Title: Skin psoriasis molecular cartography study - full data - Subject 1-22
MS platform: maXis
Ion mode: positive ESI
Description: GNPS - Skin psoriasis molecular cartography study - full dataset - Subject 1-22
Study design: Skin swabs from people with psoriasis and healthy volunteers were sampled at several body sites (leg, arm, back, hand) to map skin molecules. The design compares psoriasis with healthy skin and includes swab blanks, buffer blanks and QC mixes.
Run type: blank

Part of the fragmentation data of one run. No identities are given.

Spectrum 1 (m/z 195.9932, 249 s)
strong (>30%): 172.9800 190.9868
medium (5-30%): 149.9676 154.9638 126.9761 173.9762 192.9912 125.9649 80.9491

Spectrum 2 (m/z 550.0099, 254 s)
strong (>30%): 545.9600 115.9600 299.9179 131.9791 133.9726 250.9132 332.8100 433.9415 368.7389 95.0125

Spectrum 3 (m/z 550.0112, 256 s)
strong (>30%): 151.9791 115.9594 319.9435 117.9565 113.9632 527.0071 131.9736 133.9763 527.5007 247.9321

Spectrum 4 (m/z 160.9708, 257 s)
strong (>30%): 113.9658 97.9677
medium (5-30%): 115.9794 131.9762 150.9865 116.9784 157.9726 127.9748 140.9575 132.9641

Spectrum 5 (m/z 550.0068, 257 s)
strong (>30%): 133.9733 115.9694 527.0039 247.9366 538.5098 151.9822 238.9550 453.9568 236.9640 117.9596

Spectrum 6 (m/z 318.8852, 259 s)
strong (>30%): 272.8538 295.8719 297.8709
medium (5-30%): 244.8644 254.8391 274.8553 198.8550 194.8508 285.8493 176.9984

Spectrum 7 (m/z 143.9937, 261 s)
strong (>30%): 121.9657 117.9804 116.9747 98.9692 131.9582
medium (5-30%): 114.9631 115.9790 132.9698 135.9871 119.9690

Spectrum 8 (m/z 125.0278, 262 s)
strong (>30%): 115.9632 116.9746 125.0301 84.9635
medium (5-30%): 101.9613 107.0597 102.9469 114.9698

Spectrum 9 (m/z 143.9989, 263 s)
strong (>30%): 116.9696 117.9818 121.9675 114.9573 74.9388 84.9614
medium (5-30%): 102.0664 85.9481 97.9703 115.9632

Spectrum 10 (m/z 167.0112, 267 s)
strong (>30%): 162.0061 143.9957 84.9596 125.9848
medium (5-30%): 102.9708 138.9912 131.0590 120.0691 162.9672 163.0184

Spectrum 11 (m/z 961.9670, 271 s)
strong (>30%): 959.9661
medium (5-30%): 894.1878 610.0132 394.0050 541.6911 831.7844 368.9071 566.9315 622.0308 722.9637

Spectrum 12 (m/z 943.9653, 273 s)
strong (>30%): 495.1291 422.7230 914.4051 230.9280 425.9691 622.0137 508.8188 531.8642 709.1489 533.6215

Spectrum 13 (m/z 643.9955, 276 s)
strong (>30%): 546.7952 188.9856 629.2877 475.6513 282.8632 487.6949 237.0030 503.6627 572.7922 622.0241

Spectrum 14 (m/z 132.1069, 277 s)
strong (>30%): 132.1033 86.0975
medium (5-30%): 113.0643 92.9003 97.9885 91.9019 122.0181 90.9010 113.9703 121.9596

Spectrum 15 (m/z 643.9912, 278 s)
strong (>30%): 432.7880 324.9111 338.7353 237.8928 254.9336 548.6066 369.8718 587.2859 514.0342

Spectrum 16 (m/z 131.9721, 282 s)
strong (>30%): 86.0992
medium (5-30%): 113.9610 121.9686 122.0164 88.0126 131.9717

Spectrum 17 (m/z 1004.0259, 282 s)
strong (>30%): 943.9943
medium (5-30%): 945.0045 84.0797 844.4611 533.8434 969.0574 404.8385 337.9034 396.8911 946.0150

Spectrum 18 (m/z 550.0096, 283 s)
strong (>30%): 115.9610 545.9586 527.4975 250.9106 527.0021 548.0323 236.9563 314.2220 464.9657 248.9219

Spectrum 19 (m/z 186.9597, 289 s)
strong (>30%): 181.9517 163.9464 186.9573 145.1016 182.0163 146.9537
medium (5-30%): 97.9875 159.9685 163.1180 164.9059

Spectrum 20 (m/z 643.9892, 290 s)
strong (>30%): 258.2018 140.9971 348.9838 309.8912 437.1414 564.8125 306.0411 469.9912 475.9671 582.2087

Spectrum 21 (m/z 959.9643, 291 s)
strong (>30%): 959.9665
medium (5-30%): 273.0160 336.1213 701.9326 492.7993 864.5275 798.9694 958.0172 621.7198 677.9904

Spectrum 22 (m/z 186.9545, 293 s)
strong (>30%): 181.9503
medium (5-30%): 164.9484 146.9597 145.9299 105.9363 142.9631 163.1153 159.0122 183.0383 119.9494

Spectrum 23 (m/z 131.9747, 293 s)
strong (>30%): 113.9635 131.9708 100.0201 86.0940 98.9604 90.9032

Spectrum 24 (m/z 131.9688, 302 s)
strong (>30%): 113.9643 112.9680 104.0051

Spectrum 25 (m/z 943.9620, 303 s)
strong (>30%): 612.7950 446.4213 575.7358 703.5744 442.8330 433.0334 690.6616 870.6418 466.8135 568.8845

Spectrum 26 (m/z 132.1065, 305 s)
strong (>30%): 113.9618 86.0922 97.9903 117.0542
medium (5-30%): 113.0650

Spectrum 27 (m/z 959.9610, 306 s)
strong (>30%): 959.9689
medium (5-30%): 957.9927 714.9262 229.9389 644.0236 662.9033 934.5464 486.8014 850.0457 580.8301

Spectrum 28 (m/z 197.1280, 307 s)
strong (>30%): 197.1241
medium (5-30%): 177.0258 174.9715 192.9907 167.9760 157.9995 192.9752 126.9710 153.9555

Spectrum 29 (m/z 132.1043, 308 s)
strong (>30%): 86.0968 113.9625 113.0669

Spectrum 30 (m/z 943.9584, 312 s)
strong (>30%): 476.8190 684.5988 456.9619 939.7726

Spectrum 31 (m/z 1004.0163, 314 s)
strong (>30%): 944.0022 944.9944
medium (5-30%): 194.9844 607.9928 542.7442 634.7563 637.9581 84.9104 719.8524
weak (<5%): 635.9708

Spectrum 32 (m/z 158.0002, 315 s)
strong (>30%): 125.0011
medium (5-30%): 157.9990 135.9682 106.9907

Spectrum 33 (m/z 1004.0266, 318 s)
strong (>30%): 943.9894 944.9936
medium (5-30%): 496.7458 945.9805 849.6202 80.9459 84.0837 679.1564 989.7707 765.6793

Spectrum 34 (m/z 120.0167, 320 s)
strong (>30%): 105.0932

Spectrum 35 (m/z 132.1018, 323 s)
strong (>30%): 132.1001
medium (5-30%): 86.0950

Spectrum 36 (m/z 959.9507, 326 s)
strong (>30%): 959.9625
medium (5-30%): 957.9945 209.0780 590.7701 355.9168 764.7728 825.9792 356.8824 454.9422 386.9457

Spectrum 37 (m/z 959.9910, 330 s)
strong (>30%): 957.9829 370.9612 249.0043 507.7204 652.1102 590.2152
medium (5-30%): 764.8297

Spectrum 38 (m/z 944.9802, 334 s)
strong (>30%): 738.4272 465.7587 804.6802 663.8246 342.9458 925.7996 640.9304
medium (5-30%): 881.4858 678.6509 739.5981

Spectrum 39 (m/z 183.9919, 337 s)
strong (>30%): 159.9710 97.9683
medium (5-30%): 177.9803 125.0291 100.1107 113.9665 114.9649 117.9786 166.0900 98.9689

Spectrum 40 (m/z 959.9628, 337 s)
strong (>30%): 959.9645
medium (5-30%): 957.9866 448.3240 555.7267 530.0195 844.7394 463.9271 575.7488 579.8149 957.8329

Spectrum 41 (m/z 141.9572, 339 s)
strong (>30%): 131.9715 113.9682
medium (5-30%): 97.0975 97.9682

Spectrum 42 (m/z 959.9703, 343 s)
strong (>30%): 959.9708 957.9996
medium (5-30%): 957.9496 669.2432 191.0240 384.9672 321.9292 549.9285 826.9551 357.9091

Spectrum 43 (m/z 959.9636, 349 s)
strong (>30%): 959.9680 958.0103
medium (5-30%): 510.8802 520.0004 240.9549 270.9164 167.9349 958.0832 726.8416 826.9620

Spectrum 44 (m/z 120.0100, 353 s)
strong (>30%): 120.0111
medium (5-30%): 96.9940 91.0537

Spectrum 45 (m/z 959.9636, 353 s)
strong (>30%): 959.9628 957.9965
medium (5-30%): 885.7181 510.7443 865.6562 746.4936 538.8505 907.7201

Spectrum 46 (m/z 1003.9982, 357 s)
strong (>30%): 943.9888
medium (5-30%): 944.9938 947.0222 622.0139 793.6629 949.5719 678.9755 644.0325 945.9913
weak (<5%): 932.7179

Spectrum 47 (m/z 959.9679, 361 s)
strong (>30%): 959.9655
medium (5-30%): 732.1996 957.9635 958.0288 468.6649 771.6520 321.9353 342.1747 858.7773
weak (<5%): 534.4730

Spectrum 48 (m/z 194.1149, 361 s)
strong (>30%): 174.9670 166.9798 178.1331 133.0839 147.9868 164.9450

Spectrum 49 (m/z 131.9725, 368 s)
strong (>30%): 86.0955 122.0212
medium (5-30%): 131.9745

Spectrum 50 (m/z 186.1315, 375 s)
strong (>30%): 163.1160 181.1301 186.1311 167.1071
medium (5-30%): 134.0119 151.0777 123.0460 144.9947 142.9675 164.1209

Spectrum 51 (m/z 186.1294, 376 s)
strong (>30%): 163.1139 186.1301 181.1158 117.9809
medium (5-30%): 119.9760 164.1161 125.0997 145.1065 146.1036 180.0252

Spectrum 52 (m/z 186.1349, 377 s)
strong (>30%): 163.1152 186.1330
medium (5-30%): 143.9955 146.0986 145.9323 145.1088 169.0904 79.0218

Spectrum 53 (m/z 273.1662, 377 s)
strong (>30%): 273.1685
medium (5-30%): 231.1168 167.1434 251.0802 271.2587 169.0876 255.1141 257.2285 168.0611

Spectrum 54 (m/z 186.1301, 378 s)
strong (>30%): 163.1145
medium (5-30%): 181.1253 127.1048 164.1133 105.0673 182.0092 79.0206 75.0279 169.9817 182.1341

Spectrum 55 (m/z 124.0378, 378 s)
strong (>30%): 124.0393
medium (5-30%): 99.9466

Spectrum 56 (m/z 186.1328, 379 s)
strong (>30%): 163.1153 186.1296 181.1254
medium (5-30%): 145.1060 155.0667 125.0320 181.9544 111.0381 164.1275 181.0056

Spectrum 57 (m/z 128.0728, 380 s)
strong (>30%): 128.0699
medium (5-30%): 82.0664 114.9750 109.0667

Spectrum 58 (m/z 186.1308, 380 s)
strong (>30%): 163.1151 186.1299 181.1270
medium (5-30%): 165.1133 114.9721 182.1202 162.0983 141.0930 164.1161 140.9916

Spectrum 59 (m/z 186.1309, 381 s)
strong (>30%): 186.1316 163.1132
medium (5-30%): 181.1192 145.1054 165.1226 97.0253 146.0631 127.0933 164.1166 118.0290

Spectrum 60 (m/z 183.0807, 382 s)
strong (>30%): 161.0983
medium (5-30%): 159.9687 143.0893 141.9574 179.1048 113.9608 81.0694 155.0668 125.0965 177.9800
